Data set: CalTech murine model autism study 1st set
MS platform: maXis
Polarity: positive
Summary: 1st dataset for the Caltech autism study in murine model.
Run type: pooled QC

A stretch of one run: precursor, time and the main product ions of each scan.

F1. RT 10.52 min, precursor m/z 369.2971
(166.9813,89); (181.9992,62); (208.8929,57); (209.0722,68);
(254.1136,68); (257.0706,68); (267.0510,66); (270.8180,62);
(346.1736,71); (369.2961,999)

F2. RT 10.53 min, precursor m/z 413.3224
(80.9496,124); (184.8892,270); (210.9665,169); (263.8286,114);
(339.2176,143); (345.2204,120); (363.2285,231); (371.2644,124);
(401.2702,143); (413.3254,999)

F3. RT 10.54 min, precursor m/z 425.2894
(118.9683,31); (163.9871,22); (171.0308,29); (209.1936,25);
(256.7973,23); (263.9532,29); (288.9296,29); (311.1283,28);
(384.2921,23); (425.2879,999)

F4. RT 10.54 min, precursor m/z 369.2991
(180.9590,86); (260.9442,86); (262.9424,116); (266.9359,96);
(297.8060,83); (309.2849,93); (310.3253,80); (328.9508,80);
(357.2789,96); (369.3007,999)

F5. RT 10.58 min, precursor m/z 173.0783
(104.9900,112); (113.0139,92); (114.0900,95); (130.9357,54);
(131.9455,112); (133.9308,58); (149.9373,92); (153.9586,105);
(155.9732,95); (173.0759,999)

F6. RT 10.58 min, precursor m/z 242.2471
(84.9624,103); (116.9765,84); (117.9888,125); (128.9839,88);
(184.8890,140); (187.9950,95); (219.0898,151); (230.1336,191);
(233.9074,103); (242.2475,999)

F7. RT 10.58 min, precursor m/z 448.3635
(165.0132,117); (171.1403,164); (198.0029,138); (245.8625,182);
(298.9273,117); (302.8207,117); (371.2707,156); (426.3208,117);
(434.7034,160); (448.3621,999)

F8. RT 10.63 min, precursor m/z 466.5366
(134.9857,57); (135.0091,66); (163.0200,51); (282.9953,50);
(356.0693,55); (361.0664,60); (422.7312,53); (426.8467,50);
(433.1815,60); (466.5345,999)

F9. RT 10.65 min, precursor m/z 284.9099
(88.0805,336); (113.0594,336); (168.0424,307); (192.8717,554);
(202.1084,386); (233.8995,445); (261.8947,999); (263.8914,554);
(264.0571,277); (283.2708,366)

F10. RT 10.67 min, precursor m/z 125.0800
(83.0625,832); (84.0453,737); (84.9577,666); (115.9667,880);
(116.9703,999)

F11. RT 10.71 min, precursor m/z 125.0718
(78.0338,234); (84.9355,207); (96.0392,225); (115.9645,162);
(116.9706,450); (125.0723,999)

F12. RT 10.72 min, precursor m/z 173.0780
(115.9564,101); (126.9614,84); (130.0601,198); (130.9309,80);
(130.9864,70); (132.0006,77); (137.9176,45); (155.9473,80);
(162.9968,90); (173.0782,999)

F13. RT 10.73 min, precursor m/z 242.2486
(150.0900,49); (155.9693,52); (160.9483,54); (185.8998,62);
(199.9805,67); (200.9660,96); (211.8596,52); (219.9280,45);
(223.1351,89); (242.2498,999)

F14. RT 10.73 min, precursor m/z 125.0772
(83.0593,155); (107.0606,166); (115.9618,297); (116.9743,327);
(125.0778,999)

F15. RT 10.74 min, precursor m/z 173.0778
(84.9601,58); (113.9657,89); (130.0610,232); (132.8874,99);
(133.9289,119); (151.9442,119); (154.9618,48); (173.0778,999)

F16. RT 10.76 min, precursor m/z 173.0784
(87.0430,58); (90.0667,44); (111.9367,73); (113.9394,70);
(133.9322,93); (155.9768,64); (156.9797,76); (173.0779,999)

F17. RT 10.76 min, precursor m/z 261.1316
(130.9984,297); (135.0038,864); (180.9540,351); (190.9238,675);
(191.0280,891); (219.9967,540); (227.0759,999); (242.2687,594)

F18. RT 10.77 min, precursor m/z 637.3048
(184.0746,85); (184.8873,72); (239.0403,80); (337.0255,231);
(393.0836,202); (394.0884,87); (525.1791,191); (581.2429,572);
(582.2467,264); (637.3132,999)

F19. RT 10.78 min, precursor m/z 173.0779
(90.9487,57); (125.9643,48); (133.9296,182); (141.9527,88);
(142.9687,68); (148.9436,65); (149.9875,97); (154.9740,122);
(156.9745,65); (173.0777,999)

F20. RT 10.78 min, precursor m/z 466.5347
(131.0655,22); (161.9649,24); (178.0263,31); (222.9878,25);
(253.3162,32); (276.7725,23); (302.8095,24); (307.7742,23);
(437.1665,27); (466.5360,999)

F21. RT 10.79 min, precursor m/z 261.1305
(80.9460,94); (116.9458,94); (159.0858,140); (179.9865,72);
(184.1880,75); (192.9133,106); (195.9272,72); (219.8439,87);
(220.8707,94); (261.1309,999)

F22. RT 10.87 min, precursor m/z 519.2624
(309.1114,28); (310.1783,30); (312.0022,35); (363.1206,29);
(363.1733,76); (475.2429,39); (475.2914,29); (476.2923,28);
(479.1802,36); (519.2617,999)

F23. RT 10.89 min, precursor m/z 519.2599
(321.1924,43); (363.1735,53); (389.7379,44); (437.0284,41);
(475.2986,113); (477.3083,48); (504.8680,42); (516.3509,46);
(517.2621,47); (519.2594,999)

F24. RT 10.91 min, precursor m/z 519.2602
(124.0925,99); (222.1500,99); (282.3185,89); (282.9933,96);
(363.1760,99); (391.7508,115); (473.9122,102); (481.3020,96);
(516.4114,92); (519.2653,999)

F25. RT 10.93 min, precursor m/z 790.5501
(86.0951,45); (184.0727,999); (605.5942,42); (786.5856,77);
(787.6067,83); (787.6742,64); (788.5305,68); (788.6095,52);
(788.6790,50); (790.5400,230)

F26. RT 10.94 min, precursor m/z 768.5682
(125.0009,53); (184.0731,999); (341.3050,60); (625.5186,183);
(626.5312,132); (627.5357,485); (628.5378,198); (629.5375,53);
(765.5436,68); (766.5400,307)

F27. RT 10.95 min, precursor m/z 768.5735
(104.1097,71); (164.0042,79); (184.0738,999); (185.0744,73);
(341.3042,104); (625.5240,275); (626.5254,167); (627.5400,527);
(628.5456,234); (766.5355,340)

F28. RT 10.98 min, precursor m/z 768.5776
(95.0865,55); (119.0846,53); (164.0148,57); (184.0723,999);
(625.5189,194); (626.5152,95); (627.5345,355); (628.5384,162);
(765.5000,50); (766.5334,198)

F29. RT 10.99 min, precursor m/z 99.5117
(88.0061,863); (96.9988,908); (99.5135,999)

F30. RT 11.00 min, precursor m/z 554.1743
(223.0630,546); (225.0437,652); (226.0434,270); (281.0519,301);
(285.0112,212); (299.0636,397); (355.0706,833); (371.0985,999);
(372.0997,465); (373.0983,402)

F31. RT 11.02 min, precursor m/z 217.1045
(90.9777,59); (133.9328,106); (135.9302,160); (151.9382,59);
(153.9388,106); (159.0602,72); (169.9483,62); (170.9843,67);
(174.9611,59); (217.1043,999)

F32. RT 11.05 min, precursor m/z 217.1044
(133.9136,69); (133.9314,34); (153.9380,195); (174.9593,143);
(189.1427,83); (217.1046,999)

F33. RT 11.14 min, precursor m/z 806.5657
(146.9846,101); (184.0724,999); (185.0790,116); (207.9984,76);
(623.5047,203); (747.4731,55); (748.5012,56); (804.5499,93);
(804.6013,92); (806.5742,585)

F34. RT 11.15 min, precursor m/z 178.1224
(118.9710,56); (119.0480,147); (121.0661,43); (126.0636,46);
(135.9196,42); (135.9368,54); (153.9355,101); (155.9382,42);
(161.0619,42); (178.1240,999)

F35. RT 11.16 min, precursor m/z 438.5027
(132.9880,62); (223.1218,64); (272.7665,68); (286.0388,64);
(297.2439,68); (349.0393,62); (367.1942,121); (369.2038,59);
(436.7348,64); (438.5035,999)

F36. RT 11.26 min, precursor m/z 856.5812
(146.9806,168); (184.0737,322); (469.2697,78); (673.4927,190);
(673.5249,132); (674.5266,169); (797.4990,217); (798.5268,69);
(853.5219,81); (856.5885,999)

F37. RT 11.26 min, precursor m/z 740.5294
(121.0993,41); (184.0735,89); (306.2812,50); (337.2743,70);
(599.5052,138); (600.5054,47); (603.5336,999); (604.5378,248);
(738.5040,95); (740.5353,102)

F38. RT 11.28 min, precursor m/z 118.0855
(76.9319,120); (97.0097,85); (118.0841,999)

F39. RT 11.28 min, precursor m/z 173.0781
(119.9754,56); (131.0380,34); (154.9647,71); (162.0289,54);
(173.0772,999)

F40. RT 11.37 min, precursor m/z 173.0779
(131.0038,46); (133.9285,58); (173.0766,999)

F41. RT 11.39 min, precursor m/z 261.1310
(133.9954,64); (174.9887,84); (191.8915,61); (218.8658,55);
(219.1236,71); (236.8799,84); (259.1146,39); (261.1336,999)

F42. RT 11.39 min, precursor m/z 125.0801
(80.0532,116); (113.0025,130); (115.9645,176); (125.0829,999)

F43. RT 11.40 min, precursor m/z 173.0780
(107.9138,85); (109.9594,92); (110.0964,78); (114.0887,71);
(130.0643,92); (137.9632,44); (149.9576,44); (154.9300,65);
(173.0798,999)

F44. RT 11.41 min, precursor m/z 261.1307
(80.9487,197); (117.9595,65); (175.0932,95); (189.0992,111);
(212.8752,69); (230.1249,62); (235.8952,59); (237.8847,111);
(243.8851,59); (261.1309,999)

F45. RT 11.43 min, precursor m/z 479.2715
(133.1003,124); (179.9325,83); (184.0738,105); (240.0852,90);
(280.8210,90); (403.2261,101); (439.2190,158); (477.2870,109);
(477.3711,109); (479.2696,999)

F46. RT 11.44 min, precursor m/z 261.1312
(119.9534,83); (148.0211,57); (149.0204,59); (163.0022,65);
(195.8756,78); (233.9992,62); (241.8846,78); (243.1730,54);
(245.1500,51); (261.1293,999)

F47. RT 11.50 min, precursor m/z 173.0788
(89.0657,90); (115.9644,69); (128.1075,54); (130.0614,112);
(130.0977,87); (151.9405,90); (173.0775,999)

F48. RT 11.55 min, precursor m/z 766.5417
(184.0711,785); (625.5162,332); (626.5317,196); (627.5421,290);
(628.5388,127); (723.4932,133); (724.4993,110); (763.4939,163);
(764.5266,169); (766.5472,999)

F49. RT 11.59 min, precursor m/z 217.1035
(98.0588,58); (133.9311,189); (133.9708,41); (153.9184,41);
(160.0651,46); (161.1068,48); (176.9544,135); (200.9524,44);
(217.1027,999)

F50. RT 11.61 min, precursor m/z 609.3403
(87.0424,175); (184.0828,89); (258.8978,96); (287.1732,110);
(350.7092,103); (357.1243,106); (533.3290,93); (562.9775,103);
(573.3575,93); (609.3370,999)

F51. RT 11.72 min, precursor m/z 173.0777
(114.0931,171); (128.1071,64); (130.0706,137); (131.0807,76);
(133.9269,171); (148.9881,58); (173.0773,999)

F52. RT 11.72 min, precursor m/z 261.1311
(117.0562,82); (119.9499,45); (172.9934,37); (220.8682,58);
(228.1393,65); (236.8941,45); (238.0032,56); (243.8717,43);
(259.2799,45); (261.1303,999)

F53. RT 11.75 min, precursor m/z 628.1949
(223.0629,511); (225.0435,350); (281.0502,178); (285.0081,185);
(299.0625,368); (355.0710,608); (356.0726,207); (371.0995,999);
(372.1015,231); (445.1219,194)

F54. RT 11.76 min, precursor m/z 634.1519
(223.0651,238); (357.0674,255); (358.0686,229); (359.0667,259);
(362.0341,307); (372.1031,247); (373.0983,480); (631.4315,376);
(632.4297,251); (634.1489,999)

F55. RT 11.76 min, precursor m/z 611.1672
(299.0560,112); (355.0685,382); (356.0685,105); (357.0674,102);
(359.0330,115); (371.0992,582); (373.1060,97); (446.1145,102);
(506.3581,105); (609.3392,999)

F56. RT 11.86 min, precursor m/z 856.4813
(146.9838,61); (184.0730,107); (269.0044,54); (284.9969,72);
(303.9886,93); (305.9797,999); (306.9826,234); (307.9696,57);
(835.4891,76); (856.4770,527)

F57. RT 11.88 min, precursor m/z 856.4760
(146.9831,58); (184.0733,237); (305.9801,999); (551.5034,93);
(673.5037,88); (675.5392,59); (797.5032,69); (835.5003,80);
(854.4718,71); (856.4789,752)

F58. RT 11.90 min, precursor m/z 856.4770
(184.0716,66); (208.9296,59); (267.9955,62); (305.9807,999);
(306.9782,63); (478.3256,68); (797.5002,58); (854.4796,127);
(854.5607,70); (856.4739,728)

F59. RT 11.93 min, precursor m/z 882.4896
(146.9827,139); (184.0755,157); (291.1747,69); (303.9816,72);
(305.9794,999); (306.9812,68); (469.1436,72); (829.5878,75);
(880.5422,97); (882.4932,706)

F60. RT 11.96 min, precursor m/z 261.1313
(123.0429,60); (135.0013,60); (187.0733,51); (191.9341,46);
(192.1148,63); (203.1384,44); (210.8827,42); (217.0385,56);
(235.0322,49); (261.1309,999)

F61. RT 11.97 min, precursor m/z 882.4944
(184.0751,96); (246.9046,81); (283.9969,92); (303.9888,104);
(305.9820,781); (451.3733,365); (452.3781,86); (861.4927,74);
(880.4731,106); (882.4878,999)

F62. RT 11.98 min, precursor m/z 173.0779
(128.1063,84); (130.0633,101); (143.0710,56); (152.8225,56);
(173.0760,999)

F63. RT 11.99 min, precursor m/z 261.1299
(134.9833,103); (135.0102,100); (161.1292,52); (164.0851,48);
(194.0145,85); (201.2061,77); (217.8934,88); (243.8911,92);
(261.1299,999)

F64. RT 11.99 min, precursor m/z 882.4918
(184.0760,173); (268.0027,83); (283.9995,109); (303.9826,74);
(305.9808,876); (306.9814,137); (451.3783,299); (452.3657,75);
(880.5079,124); (882.4882,999)

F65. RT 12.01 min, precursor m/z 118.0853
(87.0485,58); (118.0847,999)

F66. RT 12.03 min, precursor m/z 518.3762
(249.0662,364); (305.1302,422); (306.1316,116); (361.1931,971);
(362.1931,185); (417.2552,579); (418.2600,172); (473.3170,999);
(474.3260,228); (518.3789,356)

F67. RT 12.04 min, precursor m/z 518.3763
(249.0677,309); (305.1317,369); (306.1361,104); (361.1926,999);
(362.1974,249); (417.2561,760); (418.2611,101); (473.3156,937);
(474.3215,319); (518.3723,285)

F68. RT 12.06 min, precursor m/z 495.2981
(124.9972,49); (210.9185,49); (238.9165,65); (263.8694,51);
(404.7508,65); (453.1543,59); (473.8978,49); (492.5462,96);
(493.5595,68); (495.3036,999)

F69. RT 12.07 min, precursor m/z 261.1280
(116.9693,119); (136.9498,119); (155.9810,106); (192.8714,101);
(217.0997,119); (217.8876,92); (229.1103,106); (231.0303,92);
(238.8730,163); (261.1287,999)

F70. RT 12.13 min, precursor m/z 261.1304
(133.1013,61); (163.0625,116); (186.0898,109); (190.0714,71);
(215.8878,74); (219.1279,148); (232.8635,55); (232.8854,80);
(254.8890,61); (261.1313,999)

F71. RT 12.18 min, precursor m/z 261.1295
(123.0484,63); (135.0039,130); (211.8807,43); (212.8884,117);
(219.1013,100); (235.8960,100); (246.2197,77); (259.1503,100);
(261.1327,999)

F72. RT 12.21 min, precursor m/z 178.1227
(91.0544,99); (117.9884,69); (119.0496,72); (135.9225,206);
(178.1245,999)

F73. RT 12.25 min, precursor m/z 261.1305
(135.0015,75); (146.9933,47); (155.1097,66); (178.1224,59);
(186.1052,84); (219.1691,47); (220.8708,53); (261.1304,999)

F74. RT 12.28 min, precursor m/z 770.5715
(164.0074,75); (184.0729,999); (627.5298,408); (628.5351,225);
(629.5471,490); (630.5608,479); (755.5424,66); (767.5546,63);
(768.5563,302); (770.5747,564)

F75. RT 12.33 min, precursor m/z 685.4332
(87.0435,26); (200.1198,25); (223.0604,30); (296.6968,30);
(300.7385,28); (384.1437,41); (396.8306,23); (552.3283,33);
(665.4451,30); (685.4328,999)

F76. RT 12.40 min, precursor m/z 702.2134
(223.0618,529); (225.0448,412); (285.0075,303); (299.0628,536);
(355.0700,986); (356.0724,317); (359.0269,389); (371.1009,999);
(429.0916,380); (445.1183,643)

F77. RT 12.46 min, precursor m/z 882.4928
(184.0720,49); (217.1104,94); (246.9059,76); (303.9857,70);
(305.9801,999); (306.9843,200); (307.9833,81); (578.5249,54);
(880.4854,330); (882.4886,670)

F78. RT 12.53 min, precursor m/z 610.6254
(281.2970,323); (282.2787,586); (283.2839,219); (299.3121,247);
(309.3288,140); (310.3108,780); (327.3330,390); (565.5666,999);
(566.5649,581); (567.5720,216)

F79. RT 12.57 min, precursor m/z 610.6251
(281.2988,123); (282.2781,893); (283.2818,244); (299.3072,187);
(309.3235,130); (310.3125,519); (327.3403,134); (537.5317,101);
(565.5690,999); (566.5684,299)

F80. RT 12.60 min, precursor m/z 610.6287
(281.2934,130); (282.2797,670); (283.2808,88); (299.3026,249);
(309.3266,254); (310.3123,798); (311.3127,151); (327.3365,256);
(565.5690,999); (566.5694,375)

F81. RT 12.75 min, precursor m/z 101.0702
(82.9362,35); (101.0704,999)

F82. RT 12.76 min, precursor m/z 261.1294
(90.9759,80); (109.1006,83); (124.1205,70); (180.8783,64);
(184.8849,55); (207.1080,52); (243.8982,104); (261.1302,999)

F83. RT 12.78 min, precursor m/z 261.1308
(80.9458,146); (90.9755,64); (151.1116,53); (212.8758,68);
(233.9001,51); (237.8870,49); (239.0480,62); (240.8751,47);
(255.8939,49); (261.1305,999)

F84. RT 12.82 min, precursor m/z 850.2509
(281.0518,287); (355.0661,539); (356.0666,311); (359.0251,317);
(371.0989,999); (372.1004,376); (373.0970,305); (445.1200,385);
(782.5626,367); (850.2479,310)

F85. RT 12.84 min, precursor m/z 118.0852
(92.9501,104); (118.0862,999)

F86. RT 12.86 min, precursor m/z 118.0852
(76.9304,52); (118.0864,999)

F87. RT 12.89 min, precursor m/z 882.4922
(285.0015,80); (303.9886,76); (305.9799,778); (306.9821,283);
(307.9769,70); (485.2144,78); (577.5388,69); (878.6205,74);
(880.4799,387); (882.4933,999)

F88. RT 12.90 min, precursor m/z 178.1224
(119.0492,176); (119.0730,48); (120.0799,88); (135.0360,77);
(135.9249,157); (154.9475,99); (155.9316,73); (178.1241,999)

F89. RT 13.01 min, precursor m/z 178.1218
(91.0540,57); (118.0525,44); (119.0456,168); (135.9279,40);
(136.0854,48); (137.9184,44); (178.1238,999)

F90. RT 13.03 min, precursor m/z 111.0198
(78.9989,201); (88.0045,999); (89.0002,191); (92.0076,121);
(96.9888,59); (97.0098,236); (98.0013,111); (100.0140,97);
(106.0142,236); (108.8506,45)

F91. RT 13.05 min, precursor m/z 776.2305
(146.9801,444); (184.0714,444); (285.0041,239); (299.0580,277);
(355.0717,570); (356.0647,234); (359.0265,375); (371.1003,999);
(429.0865,313); (445.1162,267)

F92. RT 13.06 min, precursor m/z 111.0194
(83.9966,139); (88.0041,999); (97.0104,496); (97.9999,127);
(100.0145,258); (106.0155,365); (109.0169,511)

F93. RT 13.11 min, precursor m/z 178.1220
(83.0504,53); (119.0492,144); (133.9743,45); (137.9215,98);
(152.0761,59); (152.9887,49); (153.9346,85); (155.9343,60);
(159.0962,45); (178.1203,999)

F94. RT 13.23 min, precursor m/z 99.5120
(78.9984,230); (88.0044,803); (89.0034,203); (91.0030,196);
(97.0086,999); (98.0077,526)

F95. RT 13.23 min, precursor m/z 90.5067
(78.9975,162); (88.0047,999); (88.0793,117); (89.0014,137)

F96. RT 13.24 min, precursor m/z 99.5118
(76.9355,51); (78.9987,163); (83.9973,74); (88.0045,437);
(88.0419,63); (89.0027,132); (96.0084,84); (97.0093,999);
(98.0035,184)

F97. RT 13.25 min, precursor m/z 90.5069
(78.9987,230); (79.9948,44); (87.0003,47); (88.0031,999);
(88.9991,69)

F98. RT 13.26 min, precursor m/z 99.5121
(78.9985,194); (82.0672,43); (88.0039,849); (89.0033,86);
(96.0104,63); (97.0089,999); (98.0062,116)

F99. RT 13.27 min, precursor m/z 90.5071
(78.9986,106); (83.9968,122); (87.0026,118); (88.0045,999);
(89.0035,78)

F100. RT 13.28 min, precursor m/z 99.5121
(78.9977,127); (87.0034,72); (88.0041,666); (89.0023,126);
(96.0101,90); (97.0097,999); (98.0078,135)
